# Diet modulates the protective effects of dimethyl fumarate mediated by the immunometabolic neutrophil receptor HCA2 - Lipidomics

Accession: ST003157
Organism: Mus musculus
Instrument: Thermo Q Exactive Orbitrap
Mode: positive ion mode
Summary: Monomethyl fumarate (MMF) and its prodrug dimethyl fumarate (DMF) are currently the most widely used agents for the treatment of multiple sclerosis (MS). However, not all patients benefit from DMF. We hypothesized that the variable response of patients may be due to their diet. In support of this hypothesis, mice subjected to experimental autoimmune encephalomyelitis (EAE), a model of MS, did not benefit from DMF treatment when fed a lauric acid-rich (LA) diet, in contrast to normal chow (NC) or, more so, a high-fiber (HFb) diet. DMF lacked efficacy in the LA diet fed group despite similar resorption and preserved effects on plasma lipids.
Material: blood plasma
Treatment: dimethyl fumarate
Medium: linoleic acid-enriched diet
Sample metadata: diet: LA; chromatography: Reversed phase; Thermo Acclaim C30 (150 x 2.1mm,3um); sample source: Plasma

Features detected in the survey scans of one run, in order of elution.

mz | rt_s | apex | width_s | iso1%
2301.694 | 544 | 4.8e6 | 15 | -
2320.671 | 544 | 3.6e6 | 33 | -
1929.384 | 544 | 2.8e6 | 15 | 311
2377.669 | 544 | 1.9e6 | 29 | -
2295.673 | 548 | 1.2e7 | 18 | 176
1558.101 | 548 | 9.2e6 | 15 | -
2308.683 | 548 | 7.7e6 | 15 | 177
1932.916 | 548 | 6.1e6 | 22 | 42
1545.601 | 548 | 3.5e6 | 15 | -
1148.337 | 548 | 2.9e6 | 22 | -
2321.686 | 552 | 1.2e7 | 18 | 220
2322.186 | 552 | 1.2e7 | 18 | 223
790.571 | 552 | 1.2e7 | 15 | 54
1172.337 | 552 | 9.8e6 | 19 | 126
1540.621 | 552 | 9.0e6 | 18 | 64
784.487 | 552 | 7.9e6 | 37 | -
2334.693 | 552 | 7.3e6 | 22 | 163
1568.601 | 552 | 6.2e6 | 22 | -
1581.609 | 552 | 5.7e6 | 22 | 151
1159.332 | 552 | 5.7e6 | 11 | 159
2326.697 | 552 | 4.7e6 | 25 | -
1555.593 | 552 | 4.1e6 | 18 | -
1942.403 | 552 | 4.1e6 | 22 | 231
1161.846 | 552 | 3.8e6 | 15 | 84
1563.622 | 552 | 3.5e6 | 40 | -
796.522 | 552 | 3.5e6 | 22 | -
1948.395 | 552 | 2.4e6 | 25 | 124
769.561 | 552 | 2.3e6 | 15 | -
2329.676 | 552 | 1.7e6 | 33 | -
1956.417 | 556 | 1.2e7 | 25 | 79
1577.137 | 556 | 1.0e7 | 11 | 131
1185.345 | 556 | 1.0e7 | 11 | -
2349.704 | 556 | 1.0e7 | 19 | 48
2348.206 | 556 | 7.7e6 | 19 | 171
1969.420 | 556 | 7.6e6 | 11 | 127
1968.921 | 556 | 7.5e6 | 11 | 129
1957.915 | 556 | 7.1e6 | 25 | -
1566.639 | 556 | 5.9e6 | 15 | -
1186.850 | 556 | 5.4e6 | 15 | -
2350.196 | 556 | 4.2e6 | 25 | -
1174.349 | 556 | 3.9e6 | 15 | -
651.532 | 556 | 3.6e6 | 15 | -
1589.637 | 556 | 3.3e6 | 15 | -
822.539 | 556 | 3.3e6 | 15 | -
1197.851 | 556 | 2.8e6 | 15 | 169
1967.909 | 556 | 2.2e6 | 15 | -
1621.121 | 560 | 6.9e6 | 19 | 106
816.590 | 560 | 4.6e6 | 15 | -
2352.193 | 560 | 1.6e6 | 15 | -
846.597 | 563 | 7.1e6 | 14 | 52
690.542 | 567 | 5.5e6 | 14 | -
1478.872 | 567 | 4.0e6 | 11 | -
768.589 | 567 | 3.3e6 | 14 | -
868.640 | 567 | 3.2e6 | 11 | -
742.573 | 567 | 2.2e6 | 15 | -
716.522 | 570 | 1.2e7 | 18 | 37
1505.212 | 570 | 7.6e6 | 11 | -
1600.164 | 570 | 7.5e6 | 18 | 71
1614.144 | 570 | 6.8e6 | 22 | 100
575.502 | 570 | 6.8e6 | 22 | 44
603.533 | 570 | 6.1e6 | 22 | -
1639.151 | 570 | 3.8e6 | 18 | -
751.600 | 570 | 3.5e6 | 15 | -
1555.149 | 574 | 1.0e7 | 22 | -
1499.175 | 574 | 9.5e6 | 15 | 71
1646.118 | 574 | 6.3e6 | 11 | -
1662.148 | 574 | 2.7e6 | 22 | -
1717.121 | 574 | 2.4e6 | 22 | 71
1504.135 | 574 | 2.4e6 | 29 | 61
2479.718 | 574 | 2.0e6 | 22 | -
1587.204 | 578 | 1.2e7 | 15 | 113
1576.165 | 578 | 1.0e7 | 18 | 97
784.645 | 578 | 9.6e6 | 12 | -
1721.153 | 578 | 8.0e6 | 15 | 106
1633.123 | 578 | 3.7e6 | 22 | 73
784.703 | 578 | 3.2e6 | 18 | 56
909.545 | 581 | 1.0e7 | 18 | 53
1551.153 | 581 | 8.0e6 | 15 | 71
742.537 | 581 | 7.9e6 | 15 | 47
1668.195 | 581 | 5.6e6 | 14 | 102
1574.139 | 581 | 4.0e6 | 36 | -
1693.120 | 581 | 3.9e6 | 26 | 119
1476.136 | 581 | 2.8e6 | 14 | -
716.557 | 581 | 2.0e6 | 36 | -
1580.161 | 585 | 1.2e7 | 26 | 107
810.519 | 585 | 6.5e6 | 22 | 46
1502.151 | 585 | 3.2e6 | 15 | -
1659.136 | 585 | 1.9e6 | 18 | 105
743.607 | 585 | 1.8e6 | 15 | -
1664.154 | 585 | 1.0e6 | 24 | -
1606.177 | 588 | 9.8e6 | 18 | 85
1604.168 | 588 | 5.8e6 | 36 | 79
1630.179 | 588 | 3.9e6 | 18 | -
774.544 | 588 | 3.7e6 | 15 | -
1628.162 | 588 | 3.0e6 | 11 | -
1211.362 | 588 | 2.6e6 | 11 | 120
1667.176 | 588 | 2.0e6 | 11 | -
1632.190 | 588 | 1.8e6 | 15 | -
1684.144 | 588 | 1.7e6 | 48 | 87
788.557 | 588 | 1.7e6 | 21 | -
1223.866 | 588 | 1.6e6 | 15 | 131
714.540 | 588 | 1.6e6 | 18 | -
1643.643 | 588 | 1.3e6 | 18 | -
1682.133 | 588 | 5.4e5 | 14 | -
818.566 | 592 | 9.2e6 | 17 | 56
880.591 | 592 | 8.5e6 | 17 | 49
1647.131 | 592 | 2.9e6 | 36 | 83
863.562 | 592 | 2.9e6 | 20 | 50
1565.125 | 592 | 2.1e6 | 24 | -
845.586 | 592 | 1.5e6 | 14 | -
826.595 | 592 | 8.7e5 | 21 | -
814.571 | 592 | 7.4e5 | 17 | -
780.553 | 596 | 1.0e7 | 20 | -
1447.031 | 596 | 7.4e6 | 13 | 101
804.612 | 596 | 5.0e6 | 14 | 48
874.555 | 596 | 4.9e6 | 32 | -
829.617 | 596 | 3.3e6 | 17 | 41
885.546 | 596 | 2.7e6 | 14 | 70
900.569 | 596 | 2.4e6 | 24 | 64
848.556 | 596 | 1.1e6 | 28 | -
876.562 | 596 | 8.6e5 | 13 | -
813.548 | 596 | 8.4e5 | 14 | -
711.566 | 599 | 1.1e7 | 13 | 47
708.512 | 599 | 1.1e7 | 13 | -
1469.014 | 599 | 9.9e6 | 13 | 104
723.510 | 599 | 9.7e6 | 13 | -
570.547 | 599 | 7.5e6 | 13 | 39
1495.028 | 599 | 5.9e6 | 13 | 105
1473.045 | 599 | 5.4e6 | 13 | 91
804.553 | 599 | 2.6e6 | 17 | 54
740.557 | 599 | 2.4e6 | 17 | 44
651.535 | 602 | 2.6e6 | 13 | -
1540.171 | 605 | 8.9e6 | 14 | -
1562.192 | 605 | 7.6e6 | 21 | 96
615.534 | 605 | 4.3e6 | 14 | -
820.581 | 605 | 4.3e6 | 25 | -
1582.181 | 609 | 1.2e7 | 19 | 78
1600.164 | 609 | 5.7e6 | 15 | 92
1574.149 | 609 | 4.6e6 | 11 | 100
1204.373 | 609 | 3.1e6 | 11 | -
822.540 | 609 | 2.9e6 | 15 | -
792.550 | 609 | 2.5e6 | 11 | -
875.560 | 609 | 2.4e6 | 28 | -
1526.145 | 609 | 1.7e6 | 17 | 107
1590.649 | 613 | 7.0e6 | 16 | 71
1616.658 | 613 | 5.1e6 | 15 | 282
1982.941 | 613 | 5.0e6 | 16 | -
1199.360 | 613 | 4.8e6 | 16 | -
1982.441 | 613 | 4.7e6 | 19 | -
1603.657 | 613 | 4.4e6 | 19 | 131
1579.656 | 613 | 4.1e6 | 19 | -
1534.119 | 613 | 4.1e6 | 12 | 87
2002.448 | 613 | 3.4e6 | 19 | -
1199.865 | 613 | 3.1e6 | 22 | -
1984.950 | 613 | 3.0e6 | 22 | -
2388.735 | 613 | 2.9e6 | 15 | -
1984.444 | 613 | 2.9e6 | 19 | 71
1997.450 | 613 | 2.8e6 | 18 | -
1994.942 | 613 | 2.5e6 | 15 | 190
1211.361 | 613 | 2.5e6 | 12 | 180
1986.957 | 613 | 2.0e6 | 22 | -
1658.138 | 613 | 1.5e6 | 22 | 151
1999.947 | 613 | 1.5e6 | 19 | -
2017.432 | 613 | 1.3e6 | 22 | -
750.544 | 617 | 7.2e6 | 28 | 50
1629.664 | 617 | 6.1e6 | 15 | 108
1628.195 | 617 | 5.7e6 | 19 | -
2034.960 | 617 | 4.4e6 | 15 | -
2034.455 | 617 | 4.3e6 | 15 | 53
810.521 | 617 | 4.3e6 | 19 | -
2020.951 | 617 | 3.7e6 | 15 | 90
2021.454 | 617 | 3.6e6 | 15 | -
2413.739 | 617 | 2.8e6 | 15 | -
2399.734 | 617 | 2.6e6 | 19 | 158
2427.753 | 617 | 2.0e6 | 15 | -
577.519 | 617 | 2.0e6 | 40 | -
2007.447 | 617 | 1.9e6 | 19 | 223
1225.376 | 617 | 1.8e6 | 39 | -
1666.172 | 621 | 8.6e6 | 11 | -
1540.128 | 621 | 3.1e6 | 18 | -
792.588 | 624 | 9.2e6 | 18 | -
906.605 | 624 | 7.8e6 | 14 | -
820.620 | 624 | 7.0e6 | 18 | 47
1528.167 | 624 | 4.1e6 | 18 | 101
1985.958 | 624 | 2.8e6 | 18 | -
2376.741 | 624 | 2.5e6 | 18 | -
1586.134 | 628 | 9.9e6 | 18 | 93
1649.154 | 628 | 7.8e6 | 16 | 86
1454.872 | 628 | 7.8e6 | 14 | -
1504.168 | 628 | 4.9e6 | 14 | -
1533.164 | 628 | 4.8e6 | 16 | -
2326.736 | 628 | 3.3e6 | 19 | -
844.585 | 628 | 2.8e6 | 30 | -
1673.153 | 628 | 2.6e6 | 18 | -
1652.165 | 628 | 1.3e6 | 42 | -
1911.946 | 632 | 1.1e7 | 15 | 81
1531.653 | 632 | 8.1e6 | 15 | 140
1542.647 | 632 | 3.7e6 | 16 | -
1913.455 | 636 | 9.9e6 | 15 | 88
760.699 | 636 | 8.3e6 | 22 | -
2306.250 | 636 | 6.0e6 | 15 | 266
1152.363 | 636 | 5.4e6 | 15 | -
760.718 | 636 | 4.5e6 | 19 | -
1559.183 | 636 | 4.0e6 | 15 | -
2329.245 | 639 | 9.6e6 | 11 | -
2316.737 | 639 | 9.3e6 | 11 | 85
1924.450 | 639 | 9.1e6 | 15 | 74
1936.447 | 639 | 7.6e6 | 11 | 80
1544.662 | 639 | 7.0e6 | 15 | -
1936.949 | 639 | 5.5e6 | 19 | 116
1925.957 | 639 | 5.4e6 | 15 | 98
1949.958 | 639 | 5.1e6 | 22 | 98
824.614 | 639 | 4.7e6 | 25 | 58
1934.940 | 639 | 2.1e6 | 19 | 310
783.638 | 643 | 1.2e7 | 13 | 51
790.613 | 643 | 9.5e6 | 17 | -
2353.746 | 643 | 9.5e6 | 18 | 90
2393.273 | 646 | 7.0e6 | 10 | 69
2011.468 | 646 | 6.8e6 | 16 | 96
2403.264 | 646 | 6.8e6 | 10 | 131
603.535 | 646 | 6.8e6 | 17 | 31
2391.262 | 646 | 6.3e6 | 10 | -
2390.755 | 646 | 5.0e6 | 10 | -
1975.976 | 646 | 4.7e6 | 10 | -
2401.757 | 646 | 3.9e6 | 16 | 169
1480.886 | 646 | 3.4e6 | 13 | 109
1998.964 | 646 | 3.3e6 | 13 | 148
1562.140 | 646 | 1.8e6 | 36 | -
2428.267 | 649 | 1.1e7 | 14 | 83
2418.274 | 649 | 8.6e6 | 13 | -
2417.780 | 649 | 8.0e6 | 13 | 98
2011.972 | 649 | 6.5e6 | 16 | -
792.557 | 649 | 5.7e6 | 13 | -
1606.678 | 649 | 5.1e6 | 20 | 136
1604.203 | 649 | 4.9e6 | 20 | -
2014.991 | 649 | 4.2e6 | 16 | -
1613.158 | 649 | 3.3e6 | 23 | -
2414.760 | 649 | 3.2e6 | 13 | -
2408.789 | 649 | 3.1e6 | 13 | -
2420.771 | 649 | 2.7e6 | 20 | -
405.293 | 649 | 1.9e6 | 14 | -
2427.761 | 653 | 1.1e7 | 14 | 112
2452.268 | 653 | 7.8e6 | 14 | 230
2451.767 | 653 | 7.2e6 | 14 | -
2022.965 | 653 | 7.0e6 | 16 | 94
2023.471 | 653 | 6.5e6 | 14 | 113
2440.267 | 653 | 6.2e6 | 14 | 150
2035.472 | 653 | 5.1e6 | 14 | 171
2046.975 | 653 | 3.6e6 | 14 | 244
2049.984 | 653 | 3.5e6 | 14 | -
2415.258 | 653 | 3.3e6 | 14 | 274
732.589 | 653 | 3.2e6 | 14 | -
2420.279 | 653 | 3.0e6 | 17 | -
2423.766 | 653 | 1.7e6 | 33 | -
2021.963 | 653 | 1.4e6 | 14 | -
1642.675 | 656 | 1.1e7 | 14 | 66
1237.879 | 656 | 8.3e6 | 10 | 81
1226.385 | 656 | 6.1e6 | 14 | 142
1608.190 | 656 | 4.6e6 | 20 | -
1630.675 | 656 | 4.6e6 | 14 | 185
1618.675 | 656 | 4.5e6 | 10 | 308
821.588 | 656 | 3.1e6 | 16 | 62
862.629 | 656 | 2.6e6 | 20 | -
1617.166 | 656 | 2.5e6 | 14 | 175
1214.892 | 656 | 2.4e6 | 14 | -
1581.204 | 656 | 2.4e6 | 14 | -
848.553 | 656 | 2.2e6 | 16 | -
748.587 | 659 | 5.8e6 | 16 | -
848.618 | 659 | 3.7e6 | 17 | -
577.517 | 659 | 2.7e6 | 20 | -
1697.153 | 663 | 4.1e6 | 17 | 156
718.535 | 663 | 3.7e6 | 13 | -
2395.274 | 663 | 2.8e6 | 36 | -
1571.981 | 666 | 8.4e6 | 13 | 106
2460.763 | 666 | 5.8e6 | 17 | 157
2410.265 | 666 | 3.3e6 | 16 | 104
2422.284 | 666 | 3.0e6 | 23 | -
2409.777 | 666 | 2.8e6 | 20 | 75
2017.472 | 666 | 2.7e6 | 26 | -
1990.986 | 666 | 2.6e6 | 30 | -
2422.761 | 666 | 1.8e6 | 37 | -
2027.970 | 666 | 1.6e6 | 20 | -
787.665 | 669 | 1.2e7 | 17 | -
1964.992 | 669 | 9.5e6 | 13 | 206
1572.409 | 669 | 7.5e6 | 13 | 107
2763.581 | 669 | 5.3e6 | 13 | -
787.485 | 669 | 5.0e6 | 16 | -
1573.370 | 669 | 4.8e6 | 13 | -
393.294 | 669 | 3.9e6 | 13 | -
393.043 | 669 | 3.8e6 | 13 | 48
2378.257 | 669 | 3.4e6 | 13 | -
1572.922 | 669 | 3.1e6 | 13 | 256
262.085 | 669 | 1.9e6 | 13 | -
269.847 | 669 | 1.6e6 | 13 | -
269.918 | 669 | 1.4e6 | 13 | -
2763.076 | 673 | 7.1e6 | 13 | 75
1975.977 | 673 | 6.1e6 | 23 | 268
2368.782 | 673 | 5.6e6 | 13 | 194
2775.070 | 673 | 5.2e6 | 13 | -
2384.292 | 673 | 4.2e6 | 13 | -
2773.562 | 673 | 4.0e6 | 13 | 153
1530.138 | 673 | 3.3e6 | 23 | -
1986.966 | 676 | 9.8e6 | 13 | 169
1583.186 | 676 | 7.9e6 | 27 | 161
2392.764 | 676 | 5.2e6 | 30 | 121
1190.394 | 676 | 5.0e6 | 23 | 135
1586.189 | 676 | 3.2e6 | 27 | -
794.608 | 676 | 2.0e6 | 17 | -
1956.964 | 676 | 2.0e6 | 17 | -
1560.195 | 679 | 6.4e6 | 17 | 115
797.589 | 679 | 3.6e6 | 63 | 101
1579.139 | 679 | 3.1e6 | 14 | 91
1606.687 | 679 | 2.0e6 | 14 | 102
637.554 | 679 | 1.3e6 | 14 | -
1201.381 | 682 | 9.7e6 | 24 | 137
1576.126 | 682 | 7.4e6 | 14 | 97
882.605 | 682 | 5.6e6 | 11 | 57
1651.170 | 682 | 4.1e6 | 14 | 104
1568.164 | 682 | 2.8e6 | 20 | -
1214.382 | 682 | 1.8e6 | 17 | 102
1566.148 | 682 | 1.7e6 | 17 | -
1235.374 | 682 | 1.7e6 | 11 | 154
887.567 | 682 | 1.7e6 | 14 | -
1637.155 | 682 | 1.5e6 | 11 | -
1628.171 | 682 | 1.3e6 | 14 | 165
1528.138 | 682 | 1.3e6 | 14 | -
848.616 | 686 | 1.2e7 | 17 | 50
831.636 | 686 | 7.8e6 | 17 | -
832.581 | 686 | 7.8e6 | 20 | 59
824.558 | 686 | 3.7e6 | 20 | 53
1468.890 | 686 | 3.4e6 | 14 | 99
1662.161 | 686 | 2.7e6 | 17 | 120
820.582 | 686 | 2.4e6 | 14 | -
809.086 | 686 | 1.8e6 | 17 | -
1188.376 | 686 | 1.2e6 | 14 | 101
782.571 | 690 | 8.7e6 | 20 | -
771.641 | 690 | 3.0e6 | 14 | 52
806.566 | 690 | 2.1e6 | 20 | -
818.603 | 693 | 1.1e7 | 27 | 49
748.586 | 693 | 1.1e7 | 17 | 46
745.623 | 693 | 5.8e6 | 17 | -
844.619 | 693 | 3.1e6 | 13 | -
870.659 | 693 | 3.0e6 | 13 | 67
1605.202 | 693 | 1.8e6 | 47 | 142
1644.189 | 696 | 1.0e7 | 13 | 114
1620.191 | 696 | 9.1e6 | 33 | 89
926.587 | 696 | 4.4e6 | 26 | 43
846.635 | 696 | 4.2e6 | 17 | -
835.665 | 696 | 3.1e6 | 17 | -
1239.394 | 696 | 2.6e6 | 21 | 159
884.614 | 696 | 2.4e6 | 10 | -
1227.394 | 696 | 2.2e6 | 30 | 94
1668.190 | 696 | 1.6e6 | 33 | -
1442.874 | 696 | 1.6e6 | 13 | -
874.572 | 696 | 1.5e6 | 21 | -
1215.392 | 696 | 1.3e6 | 37 | -
1610.212 | 700 | 1.2e7 | 17 | 90
1556.161 | 700 | 1.1e7 | 14 | 93
1580.160 | 700 | 7.4e6 | 14 | 94
1694.207 | 700 | 7.3e6 | 14 | 117
752.560 | 700 | 5.1e6 | 14 | 43
837.702 | 700 | 4.5e6 | 13 | -
1670.709 | 700 | 4.3e6 | 17 | 114
1632.224 | 700 | 4.3e6 | 17 | 109
1609.224 | 700 | 4.0e6 | 10 | -
837.553 | 700 | 3.9e6 | 13 | -
1661.225 | 700 | 3.5e6 | 13 | -
2076.007 | 700 | 3.4e6 | 13 | 173
2051.502 | 700 | 2.8e6 | 13 | 146
2090.011 | 700 | 2.8e6 | 13 | -
2051.003 | 700 | 2.7e6 | 13 | 153
1634.707 | 700 | 2.2e6 | 20 | 177
1682.705 | 700 | 2.2e6 | 13 | -
1265.912 | 700 | 2.1e6 | 13 | -
1264.403 | 700 | 2.1e6 | 13 | 205
1654.207 | 700 | 2.1e6 | 21 | 59
2063.001 | 700 | 2.0e6 | 13 | -
2032.488 | 700 | 1.9e6 | 20 | -
2039.002 | 700 | 1.7e6 | 17 | -
1603.144 | 700 | 1.7e6 | 13 | -
2063.499 | 700 | 1.5e6 | 17 | -
1266.414 | 700 | 1.3e6 | 17 | -
1637.700 | 700 | 1.3e6 | 20 | -
1233.399 | 700 | 1.2e6 | 30 | -
2026.992 | 700 | 1.2e6 | 17 | -
1625.697 | 700 | 1.1e6 | 29 | 99
1612.688 | 700 | 1.0e6 | 24 | 139
2065.012 | 703 | 7.9e6 | 13 | 74
1658.707 | 703 | 7.9e6 | 17 | 119
2064.509 | 703 | 6.7e6 | 17 | 106
1646.707 | 703 | 5.7e6 | 20 | 136
1637.232 | 703 | 3.6e6 | 30 | 61
2047.001 | 703 | 3.5e6 | 10 | -
2076.512 | 703 | 3.4e6 | 13 | 177
2481.814 | 703 | 3.1e6 | 13 | 196
2461.822 | 703 | 2.8e6 | 10 | 91
2088.512 | 703 | 2.3e6 | 13 | -
2045.498 | 703 | 2.2e6 | 14 | -
2444.806 | 703 | 2.2e6 | 14 | 85
1564.165 | 703 | 2.1e6 | 13 | -
